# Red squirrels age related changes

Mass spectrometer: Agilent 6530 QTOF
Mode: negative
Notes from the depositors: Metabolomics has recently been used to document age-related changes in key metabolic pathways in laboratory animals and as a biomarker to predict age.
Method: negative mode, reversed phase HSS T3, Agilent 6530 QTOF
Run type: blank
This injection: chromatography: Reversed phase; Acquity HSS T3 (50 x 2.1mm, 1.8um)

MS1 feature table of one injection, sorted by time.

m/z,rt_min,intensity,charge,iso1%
405.178,6.29,3.8e3,1,23
261.124,6.29,1.6e3,-,-
199.057,6.29,1.4e3,-,-
134.865,6.30,1.7e3,-,-
215.003,6.31,8.8e3,-,-
262.034,6.36,1.3e3,-,-
241.119,6.40,2.8e3,-,-
430.986,6.43,1.5e3,-,-
242.943,6.43,1.4e3,-,-
432.981,6.44,1.8e3,-,-
430.982,6.45,1.4e3,-,-
576.275,6.48,1.6e3,-,-
397.106,6.49,3.1e3,1,23
566.246,6.49,1.4e3,-,-
164.928,6.50,1.7e3,-,-
429.117,6.50,1.7e3,1,24
663.309,6.53,1.5e3,1,49
653.280,6.53,1.4e3,1,37
199.058,6.55,1.8e3,-,-
215.006,6.56,2.6e3,-,-
254.058,6.61,1.5e3,-,-
252.045,6.62,6.6e3,1,14
164.928,6.63,1.6e3,-,-
734.346,6.66,2.8e3,1,39
256.955,6.66,1.3e3,-,-
724.315,6.68,2.4e3,-,-
688.332,6.68,1.6e3,-,-
823.372,6.69,1.8e3,1,58
791.361,6.70,3.4e3,1,45
762.319,6.72,3.2e3,1,46
164.836,6.72,1.6e3,-,-
381.111,6.73,4.6e3,1,22
283.134,6.73,4.4e3,-,-
413.122,6.73,3.3e3,1,26
239.143,6.73,1.5e3,-,-
403.093,6.74,2.2e3,1,24
243.171,6.77,6.3e3,1,16
226.018,6.78,6.7e3,1,16
241.119,6.81,4.4e3,-,-
283.084,6.82,6.0e3,1,15
